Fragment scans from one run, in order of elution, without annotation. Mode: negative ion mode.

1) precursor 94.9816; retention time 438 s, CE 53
m/z | Intensität
79.9577 | 100
94.9817 | 88
81.0927 | 4
91.9753 | 3

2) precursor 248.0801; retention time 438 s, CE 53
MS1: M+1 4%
m/z | Intensität
79.9578 | 100
184.0025 | 82
248.0804 | 43
91.9742 | 23
212.1931 | 21
145.0334 | 19
130.8796 | 17

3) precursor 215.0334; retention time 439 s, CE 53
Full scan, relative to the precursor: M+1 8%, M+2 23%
m/z | Intensität
188.8165 | 100
61.9187 | 77
59.9993 | 77
71.0423 | 74

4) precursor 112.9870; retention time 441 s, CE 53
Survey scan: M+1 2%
m/z | Intensität
68.9958 | 100
102.5655 | 16
64.4785 | 15
76.9935 | 15
60.6116 | 14
57.2505 | 13
54.3348 | 13

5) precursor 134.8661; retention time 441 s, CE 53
m/z | Intensität
134.8666 | 100
84.4941 | 13
90.5151 | 13
76.1892 | 12
66.7347 | 12
80.1001 | 12
86.2586 | 11
70.6177 | 10
58.6815 | 9

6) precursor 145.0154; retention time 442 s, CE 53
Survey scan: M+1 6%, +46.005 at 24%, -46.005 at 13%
m/z | Intensität
91.9734 | 100
60.3172 | 53
109.8338 | 49
60.5072 | 48
53.8559 | 41

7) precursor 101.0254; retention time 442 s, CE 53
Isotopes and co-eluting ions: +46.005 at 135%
m/z | Intensität
78.4120 | 100
61.5351 | 98
51.5782 | 79

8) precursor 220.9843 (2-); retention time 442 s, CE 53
m/z | Intensität
79.9578 | 100
251.1299 | 62
173.4954 | 56
232.6449 | 56
435.7228 | 51
197.0741 | 50
101.2785 | 49
113.1036 | 49

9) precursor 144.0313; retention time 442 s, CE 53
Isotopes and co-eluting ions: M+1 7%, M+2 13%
m/z | Intensität
140.7339 | 100
52.7306 | 100
73.2980 | 93
72.9753 | 87
56.4651 | 85
95.7894 | 85
78.8351 | 83
56.3497 | 77

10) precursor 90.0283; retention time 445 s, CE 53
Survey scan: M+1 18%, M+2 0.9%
m/z | Intensität
90.0284 | 100
83.7724 | 5
56.7922 | 5
63.2081 | 5
51.8550 | 4
54.1900 | 4
57.4005 | 4

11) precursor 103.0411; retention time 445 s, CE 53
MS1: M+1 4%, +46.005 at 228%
m/z | Intensität
103.0412 | 100
57.0344 | 94
59.0137 | 75
73.0296 | 33
64.0578 | 24

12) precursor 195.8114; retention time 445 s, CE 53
m/z | Intensität
160.8435 | 100
195.8122 | 59
156.8227 | 25
55.9152 | 21

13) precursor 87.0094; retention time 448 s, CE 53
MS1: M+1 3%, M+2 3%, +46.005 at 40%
m/z | Intensität
87.0095 | 100
83.0014 | 44
81.5844 | 38
75.6694 | 35

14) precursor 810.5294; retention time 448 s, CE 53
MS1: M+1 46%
m/z | Intensität
78.9593 | 100
810.5312 | 27
283.2637 | 21
152.9969 | 19
96.9706 | 6
312.2120 | 5
214.2428 | 5
236.7557 | 5
623.9030 | 4
463.8633 | 4
195.9984 | 4
330.1060 | 4
170.2143 | 4
111.1453 | 4
75.9373 | 3

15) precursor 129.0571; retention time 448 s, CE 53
m/z | Intensität
85.0302 | 100
98.9106 | 65
84.8779 | 59
59.0728 | 54

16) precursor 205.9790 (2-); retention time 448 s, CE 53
m/z | Intensität
79.9577 | 100
252.0429 | 23
253.0464 | 11
166.0011 | 9
195.0459 | 7
91.0198 | 7
227.5105 | 6
196.0495 | 6
223.0408 | 6
294.4632 | 6
210.0632 | 5
96.3491 | 5
73.0295 | 5
78.0106 | 5
101.3994 | 5
106.2231 | 5
142.4237 | 4
83.5941 | 4
66.8920 | 4
54.8844 | 4
52.5722 | 4

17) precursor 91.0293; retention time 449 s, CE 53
m/z | Intensität
91.0295 | 100
75.8602 | 33
60.8188 | 30
52.1508 | 29

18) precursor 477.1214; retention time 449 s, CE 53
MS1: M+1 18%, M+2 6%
m/z | Intensität
79.9577 | 100
166.0191 | 81
402.3013 | 29
182.9892 | 26

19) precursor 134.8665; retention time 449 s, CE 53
m/z | Intensität
134.8665 | 100
91.9775 | 23
91.9716 | 21
115.0223 | 12
133.0471 | 12

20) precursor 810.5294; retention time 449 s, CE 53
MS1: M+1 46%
m/z | Intensität
78.9593 | 100
91.9729 | 27
283.2642 | 19
152.9972 | 11
349.2393 | 7
330.9893 | 7
132.0623 | 7
97.1134 | 7
272.7133 | 6

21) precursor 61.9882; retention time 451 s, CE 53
m/z | Intensität
61.9883 | 100

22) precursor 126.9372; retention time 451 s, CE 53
m/z | Intensität
82.9465 | 100
58.0297 | 68
103.0056 | 56
78.9968 | 55
71.9491 | 54

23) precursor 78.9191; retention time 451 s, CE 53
m/z | Intensität
78.9192 | 100
65.0720 | 1
54.9662 | 1

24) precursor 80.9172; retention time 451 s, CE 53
m/z | Intensität
80.9173 | 100

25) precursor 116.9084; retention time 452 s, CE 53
m/z | Intensität
73.0296 | 100
99.9265 | 98
84.1086 | 37
83.0917 | 33
57.9577 | 33
57.9616 | 30

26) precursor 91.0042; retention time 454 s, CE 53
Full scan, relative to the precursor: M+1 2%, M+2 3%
m/z | Intensität
69.5719 | 100
72.1692 | 95
50.5926 | 91
55.2405 | 90
57.4755 | 88

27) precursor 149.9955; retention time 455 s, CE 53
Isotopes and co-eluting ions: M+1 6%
m/z | Intensität
149.9955 | 100
122.1943 | 68
92.4857 | 68
106.0056 | 65
70.9011 | 51
60.3282 | 48

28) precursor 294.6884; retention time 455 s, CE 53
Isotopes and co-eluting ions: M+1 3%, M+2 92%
m/z | Intensität
78.9192 | 100
80.9172 | 59
294.6885 | 34
79.9577 | 4
124.0090 | 2
238.9359 | 1
91.9724 | 1
102.9681 | 1

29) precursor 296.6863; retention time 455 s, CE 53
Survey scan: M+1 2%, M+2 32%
m/z | Intensität
80.9173 | 100
78.9193 | 46
296.6865 | 33
91.9761 | 2

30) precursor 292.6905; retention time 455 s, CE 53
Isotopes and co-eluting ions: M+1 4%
m/z | Intensität
78.9193 | 100
292.6909 | 20
80.9174 | 5
91.9749 | 3
214.9320 | 2
222.8108 | 2

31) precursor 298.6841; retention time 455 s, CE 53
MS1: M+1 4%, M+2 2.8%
m/z | Intensität
80.9173 | 100
298.6835 | 20
91.9745 | 2
223.8624 | 2
137.1088 | 2
78.9194 | 2
212.1049 | 2
58.9759 | 2

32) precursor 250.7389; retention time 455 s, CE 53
m/z | Intensität
78.9192 | 100
80.9172 | 93
250.7395 | 48
91.9732 | 4
79.0361 | 3

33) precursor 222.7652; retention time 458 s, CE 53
m/z | Intensität
78.9192 | 100
222.7653 | 91
80.9172 | 72
91.9762 | 7
164.2051 | 5
93.0467 | 5

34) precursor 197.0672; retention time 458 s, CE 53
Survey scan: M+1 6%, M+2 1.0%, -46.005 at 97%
m/z | Intensität
79.9577 | 100
126.1601 | 82
91.9733 | 73
118.9805 | 70
120.0388 | 67

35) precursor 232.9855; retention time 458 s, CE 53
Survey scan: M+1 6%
m/z | Intensität
80.9172 | 100
112.2145 | 13
92.0119 | 13
224.7244 | 12
101.7333 | 11

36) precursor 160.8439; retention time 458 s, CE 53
m/z | Intensität
78.9191 | 100
80.9171 | 89
122.2729 | 9
56.0853 | 9
102.5638 | 8
58.5699 | 8
51.5638 | 8
61.5781 | 7

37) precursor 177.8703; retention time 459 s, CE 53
m/z | Intensität
78.9192 | 100
80.9171 | 100
91.9730 | 40
62.9081 | 18

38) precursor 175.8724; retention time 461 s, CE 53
m/z | Intensität
78.9193 | 100
147.6721 | 6
91.9757 | 6
103.4652 | 6
75.3686 | 6
51.2313 | 6
66.4979 | 5
64.7640 | 5
50.3963 | 5

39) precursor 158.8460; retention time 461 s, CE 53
m/z | Intensität
78.9192 | 100
151.3147 | 3
66.4336 | 3
78.1217 | 3
85.2896 | 3

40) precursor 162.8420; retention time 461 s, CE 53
m/z | Intensität
80.9172 | 100
67.2933 | 3
55.5556 | 3
72.5708 | 3
60.9914 | 3
59.5853 | 2
63.5657 | 2
55.2760 | 2
50.3485 | 2

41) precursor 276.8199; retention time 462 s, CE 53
m/z | Intensität
80.9171 | 100
78.9191 | 48
240.0188 | 29
154.9430 | 28
220.0747 | 25
113.1515 | 24

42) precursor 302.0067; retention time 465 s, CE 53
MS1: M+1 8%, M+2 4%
m/z | Intensität
80.9173 | 100
91.9728 | 8
78.9190 | 8
67.8822 | 7
107.9403 | 7

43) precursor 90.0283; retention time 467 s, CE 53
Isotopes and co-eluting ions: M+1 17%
m/z | Intensität
90.0284 | 100
81.3800 | 5

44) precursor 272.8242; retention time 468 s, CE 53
m/z | Intensität
78.9192 | 100
91.9755 | 29
202.1994 | 22
256.7715 | 22
265.0111 | 22
212.9984 | 20
76.8968 | 19
70.0810 | 19

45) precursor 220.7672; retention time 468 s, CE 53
m/z | Intensität
78.9192 | 100
220.7676 | 45
156.8853 | 5
112.0772 | 5

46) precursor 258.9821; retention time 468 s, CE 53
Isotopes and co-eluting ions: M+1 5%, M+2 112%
m/z | Intensität
78.9192 | 100
121.6211 | 15
76.5296 | 14
132.5030 | 14
90.9051 | 14
140.4242 | 12
117.0939 | 12
86.3688 | 12
89.4329 | 12
63.3691 | 12
50.1343 | 11

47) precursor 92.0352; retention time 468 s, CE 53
m/z | Intensität
92.0354 | 100
68.2792 | 16
63.9253 | 13

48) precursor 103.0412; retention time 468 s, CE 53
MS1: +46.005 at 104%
m/z | Intensität
103.0411 | 100
57.0344 | 68
59.0137 | 35
73.0294 | 34
91.9730 | 34
65.0485 | 28
73.9650 | 25
92.0437 | 25

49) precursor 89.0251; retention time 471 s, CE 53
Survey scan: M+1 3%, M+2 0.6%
m/z | Intensität
89.0251 | 100
71.0140 | 3
87.0095 | 2

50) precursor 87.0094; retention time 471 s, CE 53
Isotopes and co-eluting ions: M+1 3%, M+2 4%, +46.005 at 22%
m/z | Intensität
87.0094 | 100
82.0761 | 24
70.1698 | 23
70.3891 | 20
59.3349 | 18

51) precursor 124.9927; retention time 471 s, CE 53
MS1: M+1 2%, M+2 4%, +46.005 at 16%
m/z | Intensität
79.9577 | 100
124.9927 | 51
94.9817 | 21
106.9819 | 5
91.9759 | 1

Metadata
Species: Rattus norvegicus
Mass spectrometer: Thermo Q Exactive Orbitrap
Study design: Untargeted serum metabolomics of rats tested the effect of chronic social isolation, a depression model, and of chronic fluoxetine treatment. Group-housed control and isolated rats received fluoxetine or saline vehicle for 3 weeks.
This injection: treatment: fluoxetine; dose: 15 mg/kg/day; health: control (group housed); material: serum; time: 3 weeks treatment
Study: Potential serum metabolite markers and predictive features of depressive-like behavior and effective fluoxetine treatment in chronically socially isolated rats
